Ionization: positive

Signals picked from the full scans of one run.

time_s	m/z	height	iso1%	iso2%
599	387.193	1.0e1	-	-
599	110.521	1.1e1	-	-
600	186.963	4.8e1	-	-
600	171.996	1.4e1	-	-
600	111.984	2.4e1	-	-
600	144.984	1.2e1	-	-
601	130.011	1.3e1	-	-
602	141.962	4.2e1	-	-
602	112.517	1.1e1	-	-
602	241.891	1.6e1	-	-
603	113.019	1.2e1	-	-
604	446.262	2.2e1	-	-
605	110.018	3.1e1	-	-
605	140.998	1.2e1	-	-
605	415.214	3.4e1	-	-
605	460.273	3.0e1	-	-
605	158.005	2.2e1	-	-
605	102.016	1.0e1	-	-
607	114.977	1.0e1	-	-
608	184.992	1.8e1	-	-
608	111.985	1.5e1	-	-
610	115.968	2.2e1	-	-
610	186.965	4.6e1	-	-
610	128.956	4.5e1	-	-
610	191.191	1.2e1	-	-
611	169.984	1.2e1	-	-
611	347.305	1.2e1	-	-
611	154.993	1.6e1	-	-
611	159.972	1.2e1	-	-
612	135.118	1.9e1	-	-
612	143.967	1.8e1	-	-
612	112.959	1.1e1	-	-
613	156.981	1.3e1	-	-
613	141.000	1.2e1	-	-
614	337.239	3.1e1	-	-
614	191.184	1.9e1	-	-
614	102.013	9.3e0	-	-
614	141.966	4.4e1	-	-
614	158.010	2.0e1	-	-
615	130.009	1.0e1	-	-
616	100.510	3.1e1	-	-
616	111.522	2.5e1	-	-
616	368.153	3.4e1	-	-
616	661.382	1.1e1	-	-
617	346.300	3.9e1	-	-
617	360.315	3.5e1	-	-
617	733.306	1.2e1	-	-
617	704.329	2.0e1	-	-
618	335.261	4.3e1	-	-
618	130.971	3.7e1	-	-
618	571.252	1.7e1	-	-
618	135.120	1.5e1	-	-
618	615.294	1.3e1	-	-
619	700.356	3.7e1	-	-
619	243.217	1.6e1	-	-
619	154.992	1.7e1	-	-
619	706.831	1.1e1	-	-
619	715.341	1.1e1	-	-
620	368.148	4.2e1	-	-
620	701.342	3.6e1	-	-
620	705.337	3.4e1	-	-
620	367.651	3.4e1	-	-
620	184.991	2.3e1	-	-
620	366.652	1.8e1	-	-
620	355.287	1.3e1	-	-
620	390.331	2.9e1	-	-
620	515.328	2.6e1	46	-
620	112.962	1.2e1	-	-
621	677.378	4.5e1	-	-
621	336.265	1.3e1	-	-
621	706.847	1.1e1	-	-
621	158.006	2.1e1	-	-
621	569.247	1.7e1	-	-
621	113.019	1.2e1	-	-
622	130.011	2.2e1	-	-
622	678.391	1.5e1	-	-
622	253.226	9.1e0	-	-
623	571.245	1.8e1	-	-
624	110.020	3.6e1	-	-
624	128.954	3.3e1	-	-
624	404.338	2.7e1	-	-
624	258.888	9.1e0	-	-
625	366.151	2.4e1	-	-
625	143.962	1.7e1	-	-
626	111.525	2.1e1	-	-
626	101.072	1.1e1	-	-
627	452.240	2.0e1	-	-
628	493.290	1.2e1	-	-
629	223.993	1.0e1	-	-
629	100.013	1.0e1	-	-
630	452.248	2.1e1	-	-
630	113.016	1.5e1	-	-
630	492.278	3.6e1	-	-
630	128.956	3.5e1	-	-
630	240.109	1.2e1	-	-
631	186.963	3.5e1	-	-
631	112.520	1.3e1	-	-
632	367.156	3.5e1	-	-
632	115.968	2.4e1	-	-
632	286.124	1.0e1	-	-
633	186.967	4.4e1	-	-
633	139.992	3.6e1	-	-
633	158.010	1.8e1	-	-
634	130.971	3.4e1	-	-
634	497.314	2.4e1	-	-
634	111.986	2.1e1	-	-
634	115.965	2.0e1	-	-
635	704.850	1.2e1	-	-
635	368.150	2.0e1	45	-
635	677.377	1.8e1	-	-
636	367.151	5.1e1	42	-
636	515.324	2.3e1	-	-
636	705.836	1.4e1	-	-
636	117.964	1.0e1	-	-
638	366.153	1.2e1	-	-
639	468.324	1.3e1	-	-
639	293.217	9.4e0	-	-
639	595.284	1.7e1	-	-
640	354.277	3.6e1	-	-
641	112.521	1.5e1	-	-
641	577.283	1.3e1	-	-
642	275.209	1.2e1	-	-
642	159.972	1.0e1	-	-
642	113.014	1.1e1	-	-
642	130.013	1.0e1	-	-
643	117.964	1.0e1	-	-
644	477.296	2.3e1	-	-
644	111.519	2.1e1	-	-
645	128.956	3.7e1	-	-
646	115.969	2.4e1	-	-
646	112.963	1.3e1	-	-
646	158.008	2.1e1	-	-
647	100.510	3.2e1	-	-
647	241.891	1.8e1	-	-
648	186.961	3.4e1	-	-
648	100.509	2.5e1	-	-
649	143.967	2.2e1	-	-
649	112.520	1.5e1	-	-
649	520.276	2.2e1	-	-
649	115.966	2.0e1	-	-
650	130.974	3.8e1	13	-
650	186.967	3.4e1	-	-
651	100.014	1.4e1	-	-
652	141.002	1.1e1	-	-
654	111.984	1.6e1	-	-
654	141.964	4.7e1	-	-
654	115.970	2.5e1	-	-
657	130.013	1.3e1	-	-
657	186.964	4.6e1	-	-
657	143.964	1.6e1	-	-
658	154.992	1.7e1	-	-
658	351.157	1.2e1	-	-
658	348.141	1.1e1	-	-
658	113.018	1.6e1	-	-
660	141.961	4.1e1	-	-
660	577.287	1.1e1	-	-
660	182.983	1.7e1	-	-
660	101.072	1.0e1	-	-
661	112.964	1.2e1	-	-
663	112.517	1.6e1	-	-
663	159.972	1.1e1	-	-
663	223.991	1.0e1	-	-
664	337.282	9.1e0	-	-
665	169.986	1.3e1	-	-
666	130.970	2.8e1	-	-
666	241.889	1.8e1	-	-
667	140.997	1.4e1	-	-
667	143.965	2.0e1	-	-
667	1009.516	1.8e1	-	-
668	558.176	3.7e1	-	-
668	461.207	1.3e1	-	-
668	527.249	4.1e1	-	-
668	469.241	3.1e1	-	-
669	559.173	2.9e1	-	-
669	117.969	1.1e1	-	-
670	467.121	1.5e1	-	-
670	186.965	3.6e1	-	-
670	100.510	3.1e1	-	-
671	111.985	1.5e1	-	-
671	141.967	3.9e1	-	-
671	128.955	2.6e1	-	-
671	101.076	1.0e1	-	-
672	112.965	1.2e1	-	-
672	165.994	1.1e1	-	-
672	307.195	9.1e0	-	-
672	337.279	5.0e1	-	-
672	139.992	3.3e1	-	-
673	480.313	2.8e1	-	-
673	1353.073	1.4e1	-	-
673	392.187	1.4e1	-	-
674	1014.808	1.8e1	-	-
674	1018.790	1.2e1	-	-
674	1352.771	1.2e1	-	-
674	1014.562	1.2e1	121	-
675	141.001	2.0e1	-	-
675	158.006	1.6e1	-	-
675	1018.554	1.3e1	62	-
675	128.956	2.7e1	-	-
675	412.213	2.4e1	-	-
675	620.293	1.7e1	-	-
675	288.639	1.7e1	-	-
675	1353.407	1.2e1	-	-
675	1352.438	9.1e0	-	-
676	452.246	5.0e1	-	-
676	184.079	1.1e1	-	-
676	632.215	2.4e1	-	-
676	182.979	1.6e1	-	-
677	241.892	1.3e1	-	-
677	102.013	1.1e1	-	-
677	115.966	2.2e1	-	-
678	130.970	2.2e1	-	-
678	635.217	4.8e1	-	-
678	596.319	3.7e1	-	-
678	113.019	1.7e1	-	-
678	603.256	1.4e1	-	-
679	561.287	4.3e1	-	-
679	637.207	2.4e1	37	-
680	632.201	3.9e1	-	-
680	636.213	1.7e1	-	-
680	169.980	1.3e1	-	-
680	243.219	1.1e1	-	-
680	568.247	2.9e1	-	-
680	498.330	2.1e1	-	-
680	286.129	1.1e1	55	-
681	261.225	5.4e1	-	-
681	569.242	1.7e1	-	-
681	619.274	1.4e1	-	-
681	571.246	1.1e1	-	-
681	532.357	5.1e1	-	-
681	562.277	1.4e1	-	-
681	287.640	9.1e0	-	-
682	355.300	1.2e1	-	-
682	523.298	5.3e1	-	-
683	532.344	2.3e1	-	-
683	101.075	1.1e1	-	-
684	184.990	2.8e1	-	-
684	100.512	2.7e1	-	-
684	117.965	1.6e1	-	-
685	186.964	4.2e1	-	-
686	139.993	4.1e1	-	-
686	532.355	1.6e1	-	-
688	165.990	1.2e1	-	-
688	156.990	1.0e1	-	-
688	275.208	1.9e1	-	-
688	111.983	1.7e1	-	-
688	559.191	1.5e1	-	-
688	469.130	1.2e1	-	-
689	184.993	2.7e1	-	-
689	460.293	2.3e1	-	-
689	182.971	2.3e1	-	-
689	561.199	2.2e1	-	-
689	140.954	1.2e1	-	-
689	128.959	3.0e1	-	-
689	508.293	1.5e1	-	-
689	558.175	1.5e1	-	-
690	281.094	9.1e0	-	-
690	619.267	1.7e1	-	-
690	117.966	1.2e1	-	-
691	507.279	5.0e1	-	-
691	288.640	1.9e1	-	-
691	158.006	1.5e1	-	-
691	186.965	3.3e1	-	-
691	452.248	2.5e1	-	-
691	241.890	2.1e1	-	-
692	412.222	2.7e1	-	-
692	287.631	2.6e1	-	-
692	293.221	9.1e0	-	-
692	287.130	1.1e1	-	-
694	110.021	3.7e1	-	-
695	546.366	3.6e1	-	-
695	145.961	1.6e1	-	-
695	336.274	3.8e1	-	-
695	568.239	3.1e1	-	-
696	515.337	2.2e1	-	-
696	543.281	1.9e1	-	-
696	309.210	1.4e1	-	-
696	309.046	1.0e1	-	-
696	573.243	9.3e0	-	-
697	139.989	3.6e1	-	-
697	497.318	2.7e1	33	-
698	113.969	4.3e1	-	-
698	158.010	1.4e1	-	-
698	241.897	1.1e1	-	-
698	112.521	1.8e1	-	-
698	144.985	1.2e1	-	-
700	112.967	9.2e0	-	-
700	580.302	1.7e1	-	-
701	579.308	3.6e1	-	-
702	597.311	5.0e1	-	-
703	169.982	1.1e1	-	-
703	141.986	2.8e1	-	-
703	137.976	1.1e1	-	-
704	598.322	1.1e1	-	-
705	579.301	2.2e1	-	-
705	1103.322	1.3e1	-	-
706	522.296	3.8e1	46	-
706	522.285	3.8e1	-	-
706	1104.073	1.6e1	-	-
706	1102.571	1.0e1	-	-
707	1103.059	1.6e1	119	-
707	223.992	1.1e1	-	-
707	112.518	1.8e1	-	-
707	1104.307	1.1e1	-	-
708	241.886	1.8e1	-	-
708	100.014	1.5e1	-	-
710	143.965	2.9e1	-	-
710	117.961	9.5e0	-	-
711	497.358	1.1e1	-	-
711	496.348	5.1e1	-	-
711	113.967	4.1e1	-	-
711	130.973	2.0e1	-	-
712	128.955	2.4e1	-	-
712	141.964	4.6e1	-	-
712	112.964	1.5e1	-	-
713	137.969	1.4e1	-	-
714	660.497	1.7e1	-	-
714	165.992	1.0e1	-	-
714	489.270	3.3e1	-	-
714	155.002	1.7e1	-	-
714	101.074	1.1e1	-	-
714	415.225	9.7e0	-	-
715	128.954	2.4e1	-	-
715	145.959	2.2e1	-	-
715	143.965	3.0e1	-	-
716	261.226	1.3e1	-	-
716	243.894	1.2e1	-	-
716	130.012	1.1e1	-	-
717	616.473	3.1e1	-	-
717	158.006	1.9e1	-	-
717	186.966	3.0e1	-	-
717	112.520	2.1e1	-	-
718	313.912	1.0e1	-	-
718	117.960	9.5e0	-	-
718	241.893	2.1e1	-	-
719	572.449	3.4e1	-	-
719	533.366	1.4e1	-	-
719	158.968	5.0e1	-	-
719	511.390	1.2e1	-	-
720	528.417	5.1e1	-	-
721	154.970	1.9e1	-	-
721	313.242	4.2e1	-	-
721	291.258	4.1e1	-	-
721	423.339	4.1e1	-	-
722	111.522	3.9e1	-	-
722	468.389	2.8e1	-	-
722	394.352	9.1e0	-	-
723	139.994	4.1e1	-	-
723	402.291	2.8e1	-	-
724	336.299	4.9e1	-	-
724	101.074	1.2e1	-	-
725	143.966	2.6e1	-	-
725	415.309	2.0e1	-	-
725	144.981	1.1e1	-	-
726	139.992	5.2e1	-	-
726	223.990	1.3e1	-	-
726	436.276	1.0e1	-	-
727	349.299	1.7e1	-	-
727	145.962	1.6e1	-	-
727	186.970	2.8e1	-	-
727	322.309	1.5e1	-	-
728	101.510	1.4e1	-	-
729	141.962	3.3e1	-	-
729	101.012	9.1e0	-	-
729	278.191	1.1e1	-	-
730	579.305	2.8e1	-	-
730	518.335	1.4e1	-	-
730	297.150	1.1e1	-	-
730	115.968	2.8e1	-	-
731	595.262	1.3e1	-	-
731	113.969	3.4e1	-	-
731	101.074	1.2e1	-	-
732	112.520	2.6e1	-	-
733	186.963	2.5e1	-	-
733	144.981	1.3e1	-	-
733	130.014	1.2e1	-	-
733	350.326	9.1e0	-	-
734	145.959	1.4e1	-	-
735	165.989	1.5e1	-	-
736	141.965	3.8e1	-	-
736	115.970	2.4e1	-	-
737	101.072	1.8e1	-	-
738	184.992	3.4e1	-	-
738	100.014	1.9e1	-	-
739	111.525	3.7e1	-	-
739	113.966	3.3e1	-	-
739	115.966	2.5e1	-	-
739	145.958	1.5e1	-	-
739	349.299	1.2e1	-	-
739	130.971	1.7e1	-	-
740	153.973	1.2e1	-	-
741	100.016	1.1e1	-	-
741	130.009	1.2e1	-	-
742	158.967	5.1e1	-	-
742	241.889	2.7e1	-	-
742	184.993	3.8e1	-	-
742	158.007	1.6e1	-	-
742	138.982	1.3e1	-	-
743	140.999	2.0e1	-	-
744	113.968	3.8e1	-	-
744	243.892	1.8e1	-	-
